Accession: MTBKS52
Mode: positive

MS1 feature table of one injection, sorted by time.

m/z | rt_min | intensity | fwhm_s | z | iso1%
117.939 | 18.06 | 2.1e1 | 5 | - | -
505.730 | 18.06 | 5.1e0 | 3 | - | -
131.969 | 18.07 | 2.0e1 | 4 | - | -
141.004 | 18.07 | 1.0e1 | 3 | - | -
454.770 | 18.07 | 8.1e0 | 5 | - | -
121.967 | 18.07 | 5.1e0 | 5 | - | -
494.824 | 18.08 | 2.4e1 | 4 | - | -
151.948 | 18.08 | 7.1e0 | 6 | - | -
153.947 | 18.08 | 6.1e0 | 4 | - | -
108.967 | 18.09 | 1.2e1 | 9 | - | -
464.723 | 18.09 | 6.4e0 | 5 | - | -
155.995 | 18.10 | 1.5e1 | 4 | - | -
127.462 | 18.10 | 9.1e0 | 3 | - | -
275.890 | 18.11 | 2.8e1 | 6 | - | -
193.928 | 18.11 | 1.2e1 | 6 | - | -
146.982 | 18.11 | 1.0e1 | 7 | - | -
129.956 | 18.11 | 9.4e0 | 6 | - | -
310.852 | 18.11 | 8.1e0 | 6 | - | -
113.864 | 18.12 | 6.1e0 | 5 | - | -
126.973 | 18.13 | 1.8e1 | 4 | - | -
117.962 | 18.14 | 1.8e1 | 5 | - | -
158.000 | 18.14 | 1.0e1 | 5 | - | -
262.868 | 18.15 | 1.5e1 | 7 | - | -
134.474 | 18.16 | 6.1e0 | 4 | - | -
100.932 | 18.16 | 5.1e0 | 8 | - | -
261.865 | 18.17 | 1.2e1 | 5 | - | -
375.789 | 18.17 | 5.1e0 | 3 | - | -
163.937 | 18.17 | 4.1e0 | 4 | - | -
165.986 | 18.17 | 3.4e0 | 3 | - | -
406.795 | 18.18 | 1.4e1 | 4 | - | -
169.985 | 18.18 | 9.1e0 | 4 | - | -
236.942 | 18.18 | 7.1e0 | 4 | - | -
176.968 | 18.18 | 5.1e0 | 7 | - | -
126.966 | 18.19 | 1.4e1 | 6 | - | -
124.958 | 18.19 | 8.9e0 | 6 | - | -
247.867 | 18.20 | 2.1e1 | 3 | - | -
482.746 | 18.21 | 4.1e0 | 4 | - | -
241.892 | 18.21 | 2.5e1 | 5 | - | -
156.965 | 18.21 | 1.8e1 | 5 | - | -
423.780 | 18.21 | 3.0e0 | 4 | - | -
115.966 | 18.22 | 3.0e1 | 5 | - | -
217.864 | 18.22 | 1.6e1 | 3 | - | -
129.958 | 18.22 | 1.0e1 | 5 | - | -
142.579 | 18.22 | 3.0e0 | 7 | - | -
108.962 | 18.23 | 7.1e0 | 5 | - | -
239.900 | 18.23 | 4.1e0 | 6 | - | -
306.911 | 18.24 | 7.1e0 | 3 | - | -
408.788 | 18.25 | 3.6e1 | 5 | - | -
117.937 | 18.25 | 2.8e1 | 7 | - | -
260.881 | 18.25 | 9.2e0 | 4 | - | -
100.017 | 18.25 | 5.1e0 | 4 | - | -
112.015 | 18.26 | 1.5e1 | 5 | - | -
302.897 | 18.26 | 3.0e0 | 4 | - | -
118.944 | 18.27 | 1.2e1 | 4 | - | -
310.857 | 18.27 | 9.1e0 | 3 | - | -
107.955 | 18.27 | 7.1e0 | 6 | - | -
436.766 | 18.27 | 5.1e0 | 5 | - | -
270.898 | 18.27 | 7.1e0 | 3 | - | -
294.862 | 18.28 | 4.1e0 | 3 | - | -
464.706 | 18.28 | 3.0e0 | 5 | - | -
131.976 | 18.29 | 1.2e1 | 5 | - | -
140.995 | 18.29 | 8.0e0 | 4 | - | -
105.958 | 18.29 | 7.1e0 | 3 | - | -
154.970 | 18.30 | 2.5e1 | 4 | - | -
100.934 | 18.30 | 5.1e0 | 5 | - | -
143.958 | 18.31 | 3.2e1 | 5 | - | -
263.868 | 18.31 | 2.7e1 | 3 | - | -
342.860 | 18.31 | 3.0e0 | 4 | - | -
146.938 | 18.32 | 9.1e0 | 3 | - | -
409.810 | 18.32 | 5.1e0 | 4 | - | -
144.968 | 18.32 | 1.2e1 | 3 | - | -
129.959 | 18.32 | 6.1e0 | 3 | - | -
109.964 | 18.32 | 3.0e0 | 5 | - | -
185.911 | 18.33 | 3.0e0 | 4 | - | -
117.936 | 18.34 | 2.1e1 | 3 | - | -
169.980 | 18.34 | 1.0e1 | 3 | - | -
223.992 | 18.35 | 4.1e0 | 4 | - | -
476.728 | 18.35 | 2.0e0 | 3 | - | -
140.998 | 18.36 | 1.7e1 | 4 | - | -
187.962 | 18.36 | 8.1e0 | 7 | - | -
111.973 | 18.38 | 3.0e1 | 9 | - | -
151.950 | 18.38 | 8.1e0 | 4 | - | -
100.959 | 18.38 | 3.3e0 | 4 | - | -
508.730 | 18.38 | 3.0e0 | 3 | - | -
100.510 | 18.38 | 7.8e0 | 4 | - | -
103.958 | 18.38 | 5.1e0 | 2 | - | -
241.890 | 18.40 | 1.9e1 | 3 | - | -
191.928 | 18.40 | 5.1e0 | 4 | - | -
102.097 | 18.40 | 4.1e0 | 5 | - | -
110.978 | 18.40 | 3.0e0 | 3 | - | -
146.937 | 18.41 | 1.2e1 | 4 | - | -
101.964 | 18.41 | 8.1e0 | 3 | - | -
450.827 | 18.41 | 2.0e0 | 5 | - | -
453.787 | 18.42 | 1.1e1 | 7 | - | -
112.963 | 18.43 | 2.1e1 | 5 | - | -
108.961 | 18.43 | 4.1e0 | 4 | - | -
102.018 | 18.43 | 4.1e0 | 5 | - | -
117.940 | 18.43 | 2.6e1 | 7 | - | -
191.941 | 18.45 | 4.1e0 | 4 | - | -
149.027 | 18.45 | 3.0e0 | 5 | - | -
259.884 | 18.46 | 1.5e1 | 5 | - | -
140.965 | 18.46 | 1.2e1 | 5 | - | -
238.943 | 18.46 | 3.0e0 | 3 | - | -
346.798 | 18.46 | 3.0e0 | 4 | - | -
268.903 | 18.48 | 5.1e0 | 3 | - | -
282.871 | 18.48 | 4.1e0 | 4 | - | -
125.978 | 18.49 | 5.1e0 | 5 | - | -
262.863 | 18.50 | 9.1e0 | 4 | - | -
193.929 | 18.50 | 9.1e0 | 4 | - | -
100.508 | 18.50 | 5.1e0 | 3 | - | -
159.969 | 18.51 | 2.9e1 | 13 | - | -
146.941 | 18.51 | 1.4e1 | 8 | - | -
102.094 | 18.51 | 6.1e0 | 4 | - | -
272.886 | 18.51 | 6.1e0 | 3 | - | -
112.957 | 18.52 | 1.4e1 | 5 | - | -
131.975 | 18.52 | 7.5e0 | 3 | - | -
193.929 | 18.54 | 9.1e0 | 4 | - | -
101.971 | 18.54 | 6.1e0 | 3 | - | -
264.887 | 18.54 | 6.1e0 | 4 | - | -
171.150 | 18.54 | 5.1e0 | 3 | - | -
253.852 | 18.54 | 4.1e0 | 5 | - | -
294.873 | 18.54 | 2.0e0 | 3 | - | -
100.512 | 18.55 | 5.1e0 | 6 | - | -
131.969 | 18.56 | 7.1e0 | 3 | - | -
108.962 | 18.57 | 4.1e0 | 6 | - | -
100.929 | 18.58 | 6.1e0 | 6 | - | -
102.095 | 18.59 | 6.1e0 | 9 | - | -
131.932 | 18.59 | 3.0e0 | 4 | - | -
610.638 | 18.59 | 2.0e0 | 4 | - | -
156.966 | 18.60 | 9.1e0 | 5 | - | -
138.984 | 18.60 | 3.0e0 | 6 | - | -
106.994 | 18.60 | 5.1e0 | 6 | - | -
149.957 | 18.61 | 4.1e0 | 5 | - | -
453.788 | 18.62 | 1.3e1 | 3 | - | -
110.018 | 18.62 | 4.1e0 | 4 | - | -
412.750 | 18.62 | 3.0e0 | 5 | - | -
111.972 | 18.63 | 1.8e1 | 6 | - | -
114.964 | 18.65 | 1.5e1 | 5 | - | -
143.964 | 18.65 | 3.5e1 | 5 | - | -
155.969 | 18.65 | 3.0e0 | 3 | - | -
157.967 | 18.65 | 2.6e0 | 4 | - | -
112.962 | 18.66 | 1.2e1 | 5 | - | -
303.888 | 18.66 | 9.1e0 | 4 | - | -
100.936 | 18.69 | 9.6e0 | 5 | - | -
149.021 | 18.70 | 3.0e0 | 4 | - | -
159.970 | 18.72 | 2.0e1 | 9 | - | -
158.001 | 18.74 | 7.1e0 | 4 | - | -
139.024 | 18.74 | 5.1e0 | 6 | - | -
102.017 | 18.76 | 3.0e0 | 3 | - | -
112.956 | 18.76 | 9.1e0 | 6 | - | -
135.949 | 18.77 | 2.5e1 | 13 | - | -
136.952 | 18.77 | 5.1e0 | 2 | - | -
117.936 | 18.78 | 2.9e1 | 22 | - | -
186.958 | 18.79 | 3.6e1 | 9 | - | -
146.939 | 18.79 | 2.2e1 | 3 | - | -
102.091 | 18.80 | 1.1e1 | 6 | - | -
159.965 | 18.81 | 1.9e1 | 6 | - | -
201.019 | 18.81 | 5.1e0 | 6 | - | -
100.933 | 18.81 | 1.2e1 | 11 | - | -
116.949 | 18.83 | 7.1e0 | 4 | - | -
137.959 | 18.84 | 6.1e0 | 3 | - | -
101.964 | 18.84 | 5.1e0 | 4 | - | -
217.860 | 18.84 | 4.1e0 | 5 | - | -
102.012 | 18.85 | 2.0e0 | 3 | - | -
106.990 | 18.86 | 3.0e0 | 5 | - | -
119.958 | 18.87 | 3.1e0 | 3 | - | -
163.949 | 18.87 | 1.5e1 | 5 | - | -
149.955 | 18.89 | 5.2e0 | 2 | - | -
107.953 | 18.90 | 1.6e1 | 8 | - | -
408.789 | 18.90 | 1.3e1 | 4 | - | -
135.948 | 18.91 | 3.3e1 | 28 | - | -
114.974 | 18.91 | 1.4e1 | 5 | - | -
159.973 | 18.92 | 1.8e1 | 8 | - | -
143.961 | 18.93 | 2.8e1 | 3 | - | -
112.959 | 18.93 | 7.8e0 | 5 | - | -
195.922 | 18.93 | 6.1e0 | 3 | - | -
128.038 | 18.93 | 4.1e0 | 5 | - | -
106.985 | 18.94 | 3.0e0 | 4 | - | -
139.968 | 18.96 | 2.6e1 | 15 | - | -
100.936 | 18.96 | 1.1e1 | 3 | - | -
258.887 | 18.97 | 2.3e1 | 6 | - | -
139.962 | 18.98 | 2.5e1 | 5 | - | -
154.965 | 18.98 | 6.1e0 | 4 | - | -
111.966 | 18.98 | 6.0e0 | 3 | - | -
241.883 | 19.00 | 9.7e0 | 4 | - | -
142.960 | 19.01 | 2.0e1 | 5 | - | -
186.958 | 19.02 | 2.6e1 | 3 | - | -
263.880 | 19.02 | 1.0e1 | 4 | - | -
112.960 | 19.02 | 6.1e0 | 5 | - | -
130.971 | 19.03 | 3.2e1 | 6 | - | -
114.971 | 19.03 | 1.9e1 | 3 | - | -
163.945 | 19.05 | 1.6e1 | 5 | - | -
100.935 | 19.05 | 1.4e1 | 2 | - | -
143.959 | 19.06 | 3.1e1 | 6 | - | -
107.946 | 19.07 | 1.4e1 | 4 | - | -
107.952 | 19.10 | 2.1e1 | 7 | - | -
129.961 | 19.10 | 2.0e0 | 3 | - | -
141.000 | 19.11 | 5.1e0 | 7 | - | -
128.030 | 19.12 | 4.1e0 | 8 | - | -
143.963 | 19.13 | 2.8e1 | 6 | - | -
163.942 | 19.13 | 1.4e1 | 7 | - | -
111.989 | 19.14 | 2.0e0 | 3 | - | -
195.912 | 19.15 | 9.1e0 | 3 | - | -
100.931 | 19.16 | 9.1e0 | 3 | - | -
338.843 | 19.16 | 3.0e0 | 4 | - | -
186.960 | 19.17 | 2.6e1 | 16 | - | -
143.958 | 19.18 | 2.4e1 | 3 | - | -
155.003 | 19.19 | 8.3e0 | 6 | - | -
193.927 | 19.19 | 7.1e0 | 5 | - | -
149.945 | 19.20 | 4.7e0 | 2 | - | -
142.967 | 19.20 | 1.9e1 | 9 | - | -
154.965 | 19.20 | 9.1e0 | 3 | - | -
130.011 | 19.21 | 3.0e0 | 4 | - | -
114.975 | 19.22 | 8.1e0 | 3 | - | -
102.098 | 19.22 | 6.1e0 | 4 | - | -
139.964 | 19.23 | 1.9e1 | 5 | - | -
159.963 | 19.23 | 8.4e0 | 3 | - | -
101.044 | 19.23 | 3.0e0 | 4 | - | -
408.787 | 19.25 | 8.1e0 | 5 | - | -
142.962 | 19.26 | 1.5e1 | 6 | - | -
107.951 | 19.26 | 1.5e1 | 7 | - | -
112.956 | 19.27 | 8.1e0 | 4 | - | -
115.965 | 19.28 | 4.1e0 | 3 | - | -
131.963 | 19.28 | 3.0e0 | 8 | - | -
106.994 | 19.29 | 5.1e0 | 4 | - | -
143.959 | 19.31 | 2.8e1 | 5 | - | -
163.948 | 19.31 | 1.7e1 | 4 | - | -
146.942 | 19.31 | 1.4e1 | 5 | - | -
102.016 | 19.31 | 3.0e0 | 5 | - | -
100.935 | 19.31 | 1.1e1 | 11 | - | -
193.951 | 19.32 | 3.0e0 | 5 | - | -
135.950 | 19.36 | 2.5e1 | 7 | - | -
111.026 | 19.36 | 4.3e0 | 4 | - | -
195.916 | 19.36 | 1.2e1 | 4 | - | -
408.797 | 19.36 | 8.1e0 | 3 | - | -
186.962 | 19.37 | 2.6e1 | 3 | - | -
107.955 | 19.37 | 1.4e1 | 7 | - | -
140.957 | 19.37 | 5.3e0 | 4 | - | -
135.943 | 19.41 | 1.9e1 | 5 | - | -
154.965 | 19.42 | 4.1e0 | 2 | - | -
183.966 | 19.42 | 3.0e0 | 3 | - | -
105.963 | 19.42 | 4.1e0 | 4 | - | -
223.061 | 19.42 | 3.0e0 | 4 | - | -
193.937 | 19.43 | 4.1e0 | 3 | - | -
115.964 | 19.44 | 3.0e0 | 5 | - | -
